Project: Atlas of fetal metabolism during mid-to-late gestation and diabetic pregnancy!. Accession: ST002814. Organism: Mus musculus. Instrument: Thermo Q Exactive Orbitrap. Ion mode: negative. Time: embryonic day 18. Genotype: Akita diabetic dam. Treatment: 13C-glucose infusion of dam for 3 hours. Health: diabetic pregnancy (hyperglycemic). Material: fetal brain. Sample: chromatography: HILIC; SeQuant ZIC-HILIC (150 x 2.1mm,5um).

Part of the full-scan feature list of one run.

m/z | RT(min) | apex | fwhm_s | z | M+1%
208.952 | 21.60 | 1.3e4 | 149 | - | -
354.040 | 21.60 | 1.1e4 | 148 | - | -
136.960 | 21.60 | 1.0e4 | 159 | - | -
245.976 | 21.60 | 8.9e3 | 206 | - | -
184.936 | 21.60 | 8.0e3 | 55 | - | -
252.942 | 21.66 | 2.4e4 | 152 | - | -
75.993 | 21.66 | 1.1e4 | 173 | - | -
192.021 | 21.66 | 7.9e3 | 135 | - | -
258.947 | 21.72 | 1.7e4 | 152 | - | -
184.951 | 21.72 | 1.6e4 | 59 | - | -
198.948 | 21.72 | 1.5e4 | 159 | - | -
300.903 | 21.72 | 1.4e4 | 152 | - | -
173.968 | 21.72 | 1.1e4 | 176 | - | -
195.950 | 21.72 | 8.5e3 | 128 | - | -
227.914 | 21.72 | 8.4e3 | 107 | - | -
254.918 | 21.77 | 1.2e5 | 175 | - | -
165.942 | 21.77 | 1.2e4 | 152 | - | -
370.891 | 21.77 | 1.0e4 | 128 | - | -
101.034 | 21.77 | 8.6e3 | 127 | - | -
316.891 | 21.83 | 1.4e4 | 176 | - | -
312.909 | 21.83 | 1.2e4 | 138 | - | -
234.925 | 21.83 | 8.0e3 | 20 | - | -
290.926 | 21.89 | 8.1e3 | 89 | - | -
262.906 | 21.95 | 2.5e4 | 144 | - | -
388.027 | 21.95 | 9.1e3 | 159 | - | -
328.886 | 22.00 | 1.2e4 | 145 | - | -
254.930 | 22.06 | 1.9e4 | 149 | - | -
141.965 | 22.06 | 1.7e4 | 155 | - | -
276.900 | 22.06 | 1.6e4 | 152 | - | -
243.979 | 22.12 | 2.7e4 | 375 | - | -
232.948 | 22.12 | 2.0e4 | 145 | - | -
292.915 | 22.12 | 1.4e4 | 151 | - | -
460.840 | 22.12 | 7.9e3 | 117 | - | -
74.992 | 22.18 | 7.2e4 | 100 | - | -
174.973 | 22.18 | 1.0e4 | 145 | - | -
164.045 | 22.18 | 1.0e4 | 79 | - | -
156.947 | 22.18 | 8.0e3 | 128 | - | -
250.946 | 22.23 | 1.8e5 | 185 | - | -
176.934 | 22.23 | 5.1e4 | 168 | - | -
168.959 | 22.23 | 4.2e4 | 152 | - | -
212.949 | 22.23 | 2.0e4 | 152 | - | -
251.946 | 22.23 | 1.9e4 | 175 | - | -
182.981 | 22.23 | 1.5e4 | 14 | - | -
190.917 | 22.23 | 1.5e4 | 124 | - | -
276.925 | 22.23 | 1.4e4 | 149 | - | -
189.957 | 22.23 | 1.3e4 | 155 | - | -
366.045 | 22.23 | 1.1e4 | 145 | - | -
212.961 | 22.23 | 8.2e3 | 128 | - | -
154.970 | 22.29 | 3.8e4 | 149 | - | -
152.982 | 22.29 | 3.4e4 | 155 | - | -
372.874 | 22.29 | 1.4e4 | 158 | - | -
192.974 | 22.35 | 2.4e4 | 149 | - | -
174.939 | 22.35 | 9.1e3 | 131 | - | -
135.065 | 22.35 | 8.7e3 | 166 | - | -
288.069 | 22.41 | 1.9e4 | 165 | - | -
272.916 | 22.41 | 8.3e3 | 93 | - | -
90.970 | 22.46 | 2.0e5 | 190 | - | -
142.961 | 22.46 | 1.9e4 | 155 | - | -
284.047 | 22.46 | 1.2e4 | 155 | - | -
346.875 | 22.46 | 1.1e4 | 148 | - | -
123.018 | 22.52 | 1.0e4 | 148 | - | -
134.959 | 22.58 | 4.5e4 | 183 | - | -
148.960 | 22.58 | 3.2e4 | 145 | - | -
132.983 | 22.58 | 2.5e4 | 145 | - | -
214.932 | 22.58 | 2.0e4 | 127 | - | -
172.975 | 22.58 | 1.8e4 | 148 | - | -
92.024 | 22.58 | 1.1e4 | 75 | - | -
112.002 | 22.58 | 8.1e3 | 58 | - | -
264.036 | 22.58 | 7.9e3 | 38 | - | -
156.941 | 22.64 | 1.8e5 | 159 | - | -
140.964 | 22.64 | 1.3e5 | 159 | - | -
180.956 | 22.64 | 9.7e4 | 162 | - | -
246.928 | 22.64 | 6.4e4 | 159 | 1 | 15
114.950 | 22.64 | 4.9e4 | 159 | - | -
268.070 | 22.64 | 3.8e4 | 151 | - | -
280.904 | 22.64 | 3.3e4 | 138 | - | -
136.050 | 22.64 | 3.0e4 | 96 | - | -
158.974 | 22.64 | 2.4e4 | 162 | - | -
188.953 | 22.64 | 2.3e4 | 138 | - | -
305.993 | 22.64 | 2.2e4 | 127 | - | -
113.034 | 22.64 | 2.1e4 | 183 | - | -
290.016 | 22.64 | 2.0e4 | 141 | - | -
256.889 | 22.64 | 1.9e4 | 141 | - | -
238.947 | 22.64 | 1.7e4 | 145 | - | -
99.018 | 22.64 | 1.4e4 | 140 | - | -
95.023 | 22.64 | 1.4e4 | 120 | - | -
82.028 | 22.64 | 1.4e4 | 113 | - | -
152.045 | 22.64 | 1.3e4 | 72 | - | -
76.990 | 22.64 | 1.3e4 | 186 | - | -
206.936 | 22.64 | 1.2e4 | 159 | - | -
108.019 | 22.64 | 1.2e4 | 93 | - | -
240.021 | 22.64 | 1.2e4 | 120 | - | -
266.037 | 22.64 | 1.1e4 | 117 | - | -
112.934 | 22.64 | 1.1e4 | 138 | - | -
99.007 | 22.64 | 1.0e4 | 95 | - | -
334.041 | 22.64 | 9.6e3 | 138 | - | -
304.919 | 22.64 | 9.1e3 | 66 | - | -
150.936 | 22.64 | 8.1e3 | 58 | - | -
222.914 | 22.69 | 1.0e5 | 159 | - | -
106.039 | 22.69 | 8.6e4 | 99 | - | -
109.039 | 22.69 | 5.8e4 | 96 | - | -
83.023 | 22.69 | 3.9e4 | 75 | - | -
125.034 | 22.69 | 3.3e4 | 96 | - | -
121.039 | 22.69 | 2.4e4 | 237 | - | -
132.055 | 22.69 | 2.4e4 | 58 | - | -
122.034 | 22.69 | 2.2e4 | 68 | - | -
148.050 | 22.69 | 2.1e4 | 72 | - | -
328.877 | 22.69 | 2.1e4 | 172 | - | -
134.034 | 22.69 | 2.1e4 | 58 | - | -
166.060 | 22.69 | 1.8e4 | 41 | - | -
97.039 | 22.69 | 1.8e4 | 123 | - | -
110.034 | 22.69 | 1.4e4 | 106 | - | -
139.050 | 22.69 | 1.3e4 | 72 | - | -
175.061 | 22.69 | 1.3e4 | 69 | - | -
91.029 | 22.69 | 1.2e4 | 103 | - | -
330.007 | 22.69 | 1.1e4 | 138 | - | -
120.995 | 22.69 | 9.6e3 | 166 | - | -
411.956 | 22.69 | 9.5e3 | 68 | - | -
440.005 | 22.69 | 9.2e3 | 113 | - | -
162.066 | 22.69 | 8.0e3 | 41 | - | -
188.938 | 22.75 | 1.5e5 | 182 | - | -
228.931 | 22.75 | 1.1e5 | 175 | - | -
166.956 | 22.75 | 6.6e4 | 186 | - | -
162.959 | 22.75 | 4.6e4 | 172 | - | -
294.902 | 22.75 | 3.1e4 | 30 | - | -
334.894 | 22.75 | 1.5e4 | 164 | - | -
107.035 | 22.75 | 1.0e4 | 106 | - | -
251.039 | 22.75 | 9.0e3 | 61 | - | -
133.085 | 22.75 | 8.0e3 | 27 | - | -
206.948 | 22.80 | 6.1e4 | 182 | - | -
354.877 | 22.80 | 4.5e4 | 171 | - | -
182.929 | 22.80 | 3.5e4 | 47 | - | -
332.895 | 22.80 | 3.3e4 | 33 | - | -
376.858 | 22.80 | 2.3e4 | 165 | - | -
311.294 | 22.80 | 1.7e4 | 33 | - | -
272.921 | 22.80 | 1.1e4 | 30 | - | -
312.913 | 22.80 | 1.1e4 | 20 | - | -
240.869 | 22.80 | 8.4e3 | 27 | - | -
436.824 | 22.80 | 8.2e3 | 13 | - | -
339.198 | 22.86 | 7.2e4 | 23 | - | -
235.120 | 22.86 | 7.1e4 | 23 | 1 | 13
314.884 | 22.86 | 6.7e4 | 171 | - | -
312.010 | 22.86 | 6.1e4 | 40 | - | -
182.990 | 22.86 | 4.4e4 | 88 | - | -
292.190 | 22.86 | 4.2e4 | 23 | - | -
183.028 | 22.86 | 3.8e4 | 26 | - | -
318.903 | 22.86 | 3.3e4 | 20 | - | -
336.866 | 22.86 | 2.2e4 | 37 | - | -
276.195 | 22.86 | 1.7e4 | 23 | - | -
184.989 | 22.86 | 1.5e4 | 43 | - | -
114.932 | 22.86 | 1.5e4 | 64 | - | -
253.143 | 22.86 | 1.4e4 | 20 | - | -
547.953 | 22.86 | 1.2e4 | 23 | - | -
315.884 | 22.86 | 1.1e4 | 172 | - | -
257.238 | 22.86 | 1.0e4 | 34 | - | -
207.137 | 22.86 | 9.4e3 | 16 | - | -
194.904 | 22.91 | 2.0e5 | 27 | - | -
328.923 | 22.91 | 1.3e5 | 179 | 1 | 16
490.871 | 22.91 | 1.1e5 | 20 | 1 | 10
406.900 | 22.91 | 9.5e4 | 33 | 1 | 21
297.151 | 22.91 | 8.7e4 | 23 | 1 | 19
488.875 | 22.91 | 5.9e4 | 20 | - | -
173.956 | 22.91 | 5.5e4 | 30 | - | -
174.953 | 22.91 | 3.8e4 | 26 | - | -
195.904 | 22.91 | 3.3e4 | 26 | - | -
117.927 | 22.91 | 3.1e4 | 51 | - | -
392.861 | 22.91 | 2.8e4 | 33 | - | -
377.981 | 22.91 | 2.5e4 | 36 | - | -
414.843 | 22.91 | 2.5e4 | 30 | - | -
221.153 | 22.91 | 2.4e4 | 20 | - | -
316.906 | 22.91 | 2.3e4 | 17 | - | -
272.882 | 22.91 | 1.9e4 | 26 | - | -
308.056 | 22.91 | 1.5e4 | 69 | - | -
235.132 | 22.91 | 1.4e4 | 16 | - | -
525.970 | 22.91 | 1.4e4 | 44 | - | -
299.258 | 22.91 | 1.4e4 | 16 | - | -
148.951 | 22.91 | 1.3e4 | 23 | - | -
447.993 | 22.91 | 1.2e4 | 157 | - | -
90.008 | 22.91 | 1.0e4 | 13 | - | -
234.149 | 22.91 | 1.0e4 | 20 | - | -
95.004 | 22.91 | 9.0e3 | 27 | - | -
498.825 | 22.91 | 8.8e3 | 13 | - | -
199.006 | 22.91 | 8.4e3 | 16 | - | -
235.180 | 22.96 | 1.0e5 | 23 | 1 | 16
189.130 | 22.96 | 7.6e4 | 23 | - | -
182.954 | 22.96 | 6.7e4 | 164 | - | -
154.946 | 22.96 | 6.1e4 | 26 | - | -
96.976 | 22.96 | 5.8e4 | 212 | - | -
232.923 | 22.96 | 4.6e4 | 26 | - | -
494.865 | 22.96 | 3.7e4 | 20 | - | -
226.180 | 22.96 | 3.6e4 | 37 | - | -
247.180 | 22.96 | 2.7e4 | 23 | - | -
143.914 | 22.96 | 2.6e4 | 23 | - | -
134.971 | 22.96 | 2.5e4 | 58 | - | -
361.258 | 22.96 | 2.2e4 | 20 | - | -
160.075 | 22.96 | 2.0e4 | 20 | - | -
207.010 | 22.96 | 2.0e4 | 23 | - | -
236.164 | 22.96 | 1.9e4 | 23 | - | -
194.939 | 22.96 | 1.8e4 | 51 | - | -
430.869 | 22.96 | 1.7e4 | 17 | - | -
248.164 | 22.96 | 1.7e4 | 20 | - | -
166.045 | 22.96 | 1.7e4 | 54 | - | -
428.871 | 22.96 | 1.6e4 | 17 | - | -
195.101 | 22.96 | 1.5e4 | 20 | - | -
355.999 | 22.96 | 1.2e4 | 33 | - | -
107.932 | 22.96 | 9.9e3 | 20 | - | -
156.953 | 22.96 | 9.4e3 | 20 | - | -
393.954 | 22.96 | 8.9e3 | 37 | - | -
388.890 | 22.96 | 8.7e3 | 13 | - | -
105.934 | 23.02 | 2.8e4 | 47 | - | -
133.064 | 23.02 | 2.0e4 | 23 | - | -
208.933 | 23.02 | 1.9e4 | 48 | - | -
336.326 | 23.02 | 1.6e4 | 20 | - | -
278.186 | 23.02 | 1.6e4 | 17 | - | -
329.286 | 23.02 | 1.5e4 | 20 | - | -
176.842 | 23.02 | 9.8e3 | 20 | - | -
125.898 | 23.02 | 9.0e3 | 17 | - | -
330.998 | 23.02 | 8.5e3 | 182 | - | -
287.991 | 23.02 | 7.8e3 | 47 | - | -
205.158 | 23.08 | 4.4e4 | 27 | - | -
248.972 | 23.08 | 4.2e4 | 17 | - | -
235.952 | 23.08 | 3.5e4 | 41 | - | -
233.189 | 23.08 | 3.4e4 | 17 | - | -
123.900 | 23.08 | 3.1e4 | 37 | - | -
116.933 | 23.08 | 2.9e4 | 121 | - | -
167.117 | 23.08 | 2.3e4 | 27 | - | -
158.910 | 23.08 | 2.1e4 | 24 | - | -
160.910 | 23.08 | 1.9e4 | 31 | - | -
219.138 | 23.08 | 1.1e4 | 28 | - | -
275.089 | 23.08 | 1.1e4 | 17 | - | -
290.901 | 23.08 | 1.0e4 | 66 | - | -
211.143 | 23.08 | 7.9e3 | 48 | - | -
184.096 | 23.08 | 7.9e3 | 180 | - | -
114.934 | 23.13 | 5.3e4 | 139 | - | -
163.111 | 23.13 | 2.7e4 | 14 | - | -
343.062 | 23.13 | 2.5e4 | 81 | - | -
175.023 | 23.13 | 1.3e4 | 96 | - | -
94.969 | 23.13 | 1.3e4 | 108 | - | -
192.021 | 23.13 | 1.1e4 | 41 | - | -
193.025 | 23.13 | 1.1e4 | 46 | - | -
133.012 | 23.13 | 1.1e4 | 146 | - | -
306.002 | 23.13 | 9.0e3 | 45 | - | -
120.044 | 23.19 | 2.7e4 | 31 | - | -
118.007 | 23.19 | 1.3e4 | 262 | - | -
106.942 | 23.25 | 7.8e3 | 28 | - | -
221.080 | 23.31 | 8.8e3 | 24 | - | -
182.955 | 23.36 | 7.2e4 | 97 | - | -
182.996 | 23.36 | 2.4e4 | 52 | - | -
126.903 | 23.36 | 1.3e4 | 63 | - | -
182.982 | 23.43 | 1.8e4 | 48 | - | -
132.028 | 23.43 | 1.2e4 | 239 | - | -
94.976 | 23.43 | 1.1e4 | 91 | - | -
336.897 | 23.48 | 3.5e4 | 171 | - | -
411.087 | 23.48 | 3.1e4 | 78 | - | -
306.075 | 23.48 | 1.6e4 | 189 | - | -
329.286 | 23.48 | 8.7e3 | 18 | - | -
398.870 | 23.48 | 8.4e3 | 104 | - | -
182.978 | 23.55 | 1.9e4 | 39 | - | -
320.061 | 23.55 | 8.1e3 | 36 | - | -
144.966 | 23.55 | 7.8e3 | 32 | - | -
396.023 | 23.61 | 4.1e4 | 140 | - | -
186.932 | 23.61 | 2.8e4 | 167 | - | -
282.279 | 23.61 | 1.2e4 | 199 | - | -
215.066 | 23.61 | 8.3e3 | 64 | - | -
184.936 | 23.66 | 6.8e4 | 167 | - | -
184.989 | 23.66 | 1.5e4 | 43 | - | -
166.078 | 23.66 | 1.4e4 | 25 | - | -
277.930 | 23.66 | 1.3e4 | 203 | - | -
335.900 | 23.66 | 1.1e4 | 143 | - | -
337.896 | 23.66 | 1.0e4 | 65 | - | -
182.935 | 23.73 | 6.1e4 | 98 | - | -
124.006 | 23.73 | 2.3e4 | 111 | - | -
248.580 | 23.73 | 1.1e4 | 182 | - | -
174.039 | 23.73 | 7.9e3 | 68 | - | -
182.930 | 23.78 | 3.7e4 | 97 | - | -
109.940 | 23.78 | 1.6e4 | 126 | - | -
163.075 | 23.78 | 1.1e4 | 268 | - | -
186.516 | 23.78 | 1.0e4 | 140 | - | -
88.986 | 23.78 | 8.7e3 | 64 | - | -
166.060 | 23.84 | 1.8e4 | 88 | - | -
194.081 | 23.84 | 8.6e3 | 61 | - | -
201.112 | 23.84 | 8.5e3 | 87 | - | -
166.046 | 23.91 | 1.7e4 | 80 | - | -
136.940 | 23.91 | 1.1e4 | 133 | - | -
273.075 | 23.91 | 9.0e3 | 57 | - | -
379.907 | 23.91 | 8.7e3 | 32 | - | -
461.158 | 23.91 | 8.2e3 | 29 | - | -
200.910 | 23.96 | 1.8e4 | 100 | - | -
398.019 | 23.96 | 1.8e4 | 129 | - | -
380.903 | 23.96 | 1.7e4 | 129 | - | -
358.879 | 23.96 | 1.4e4 | 164 | - | -
236.909 | 23.96 | 1.2e4 | 244 | - | -
440.870 | 23.96 | 1.0e4 | 115 | - | -
241.179 | 23.96 | 7.9e3 | 51 | - | -
182.955 | 24.03 | 6.9e4 | 101 | - | -
184.892 | 24.03 | 1.2e4 | 125 | - | -
94.982 | 24.03 | 1.1e4 | 91 | - | -
192.069 | 24.03 | 9.9e3 | 122 | - | -
165.995 | 24.03 | 9.4e3 | 94 | - | -
137.026 | 24.03 | 8.9e3 | 76 | - | -
139.013 | 24.03 | 8.1e3 | 181 | - | -
105.018 | 24.03 | 7.9e3 | 76 | - | -
136.947 | 24.08 | 3.7e4 | 133 | - | -
182.896 | 24.08 | 3.3e4 | 61 | - | -
167.052 | 24.08 | 1.8e4 | 98 | - | -
141.936 | 24.08 | 1.5e4 | 111 | - | -
99.006 | 24.08 | 1.0e4 | 36 | - | -
288.120 | 24.08 | 8.1e3 | 58 | - | -
231.005 | 24.08 | 7.9e3 | 54 | - | -
94.991 | 24.15 | 6.6e4 | 40 | - | -
182.946 | 24.15 | 2.4e4 | 25 | - | -
257.923 | 24.15 | 2.1e4 | 158 | - | -
374.042 | 24.15 | 1.8e4 | 119 | - | -
166.039 | 24.15 | 1.2e4 | 14 | - | -
241.963 | 24.15 | 1.0e4 | 119 | - | -
141.018 | 24.15 | 9.7e3 | 306 | - | -
227.164 | 24.21 | 8.1e3 | 114 | - | -
276.930 | 24.27 | 6.3e4 | 196 | - | -
259.919 | 24.27 | 1.4e4 | 206 | - | -
376.037 | 24.27 | 9.3e3 | 58 | - | -
258.920 | 24.33 | 7.1e4 | 203 | - | -
167.052 | 24.33 | 1.7e4 | 14 | - | -
163.986 | 24.33 | 1.3e4 | 171 | - | -
186.075 | 24.33 | 9.0e3 | 43 | - | -
86.031 | 24.33 | 7.9e3 | 58 | - | -
182.991 | 24.38 | 5.0e4 | 36 | - | -
184.987 | 24.38 | 1.9e4 | 72 | - | -
258.112 | 24.38 | 1.1e4 | 87 | - | -
301.930 | 24.38 | 8.4e3 | 15 | - | -
275.091 | 24.38 | 8.3e3 | 25 | - | -
179.070 | 24.45 | 8.4e3 | 130 | - | -
137.989 | 24.51 | 1.1e4 | 83 | - | -
182.937 | 24.57 | 5.1e4 | 36 | - | -
302.926 | 24.57 | 1.6e4 | 151 | - | -
167.081 | 24.57 | 8.0e3 | 36 | - | -
242.960 | 24.63 | 2.0e4 | 143 | - | -
299.912 | 24.63 | 1.3e4 | 251 | - | -
294.178 | 24.63 | 1.0e4 | 161 | - | -
402.885 | 24.63 | 9.5e3 | 36 | - | -
379.907 | 24.63 | 7.8e3 | 22 | - | -
135.064 | 24.63 | 7.8e3 | 54 | - | -
215.164 | 24.69 | 8.7e3 | 83 | - | -
106.039 | 24.75 | 4.0e4 | 14 | - | -
164.982 | 24.75 | 2.9e4 | 147 | - | -
264.942 | 24.75 | 1.2e4 | 189 | - | -
278.927 | 24.75 | 9.7e3 | 108 | - | -
183.003 | 24.75 | 9.2e3 | 89 | - | -
182.988 | 24.81 | 6.9e4 | 61 | - | -
183.028 | 24.81 | 3.8e4 | 43 | - | -
166.045 | 24.81 | 1.9e4 | 54 | - | -
166.039 | 24.81 | 9.5e3 | 29 | - | -
139.075 | 24.81 | 9.3e3 | 51 | - | -
184.943 | 24.81 | 8.1e3 | 22 | - | -
267.108 | 24.81 | 8.0e3 | 29 | - | -
194.904 | 24.87 | 1.1e4 | 61 | - | -
166.079 | 24.87 | 1.1e4 | 50 | - | -
167.106 | 24.87 | 9.4e3 | 156 | - | -
110.059 | 24.87 | 8.1e3 | 69 | - | -
194.117 | 24.93 | 8.6e3 | 75 | - | -
180.101 | 24.93 | 8.5e3 | 96 | - | -
296.258 | 24.99 | 1.0e4 | 220 | - | -
200.950 | 24.99 | 8.6e3 | 154 | - | -
146.986 | 25.05 | 9.7e3 | 149 | - | -
154.049 | 25.05 | 8.8e3 | 83 | - | -
167.052 | 25.11 | 2.2e4 | 32 | - | -
166.060 | 25.11 | 1.9e4 | 69 | - | -
184.968 | 25.11 | 1.6e4 | 25 | - | -
155.033 | 25.11 | 8.2e3 | 54 | - | -
184.986 | 25.17 | 2.2e4 | 120 | - | -
288.120 | 25.17 | 1.0e4 | 32 | - | -
196.096 | 25.23 | 9.2e3 | 108 | - | -
133.085 | 25.23 | 8.7e3 | 94 | - | -
105.018 | 25.23 | 8.6e3 | 110 | - | -
409.043 | 25.23 | 8.4e3 | 22 | - | -
99.007 | 25.35 | 1.1e4 | 54 | - | -
184.966 | 25.41 | 6.6e4 | 108 | - | -
106.039 | 25.46 | 1.3e5 | 17 | - | -
88.047 | 25.46 | 1.3e4 | 199 | - | -
198.075 | 25.46 | 9.0e3 | 122 | - | -
182.979 | 25.52 | 2.7e4 | 24 | - | -
279.231 | 25.52 | 9.0e3 | 237 | - | -
139.075 | 25.58 | 9.7e3 | 145 | - | -
184.942 | 25.58 | 9.0e3 | 21 | - | -
186.075 | 25.58 | 8.2e3 | 50 | - | -
139.013 | 25.58 | 8.2e3 | 35 | - | -
231.005 | 25.70 | 8.2e3 | 122 | - | -
167.106 | 25.70 | 8.0e3 | 115 | - | -
167.052 | 25.76 | 2.2e4 | 35 | - | -
408.167 | 25.76 | 9.2e3 | 102 | - | -
154.049 | 25.82 | 7.9e3 | 128 | - | -
182.898 | 25.87 | 4.4e4 | 42 | - | -
166.110 | 25.87 | 1.7e4 | 113 | - | -
194.080 | 25.87 | 8.0e3 | 74 | - | -
166.028 | 25.93 | 2.1e4 | 88 | - | -
94.991 | 25.99 | 2.8e4 | 83 | - | -
215.164 | 25.99 | 8.5e3 | 46 | - | -
183.029 | 26.05 | 4.9e4 | 52 | - | -
166.064 | 26.05 | 1.6e4 | 319 | - | -
155.033 | 26.05 | 8.3e3 | 80 | - | -
166.060 | 26.11 | 2.0e4 | 52 | - | -
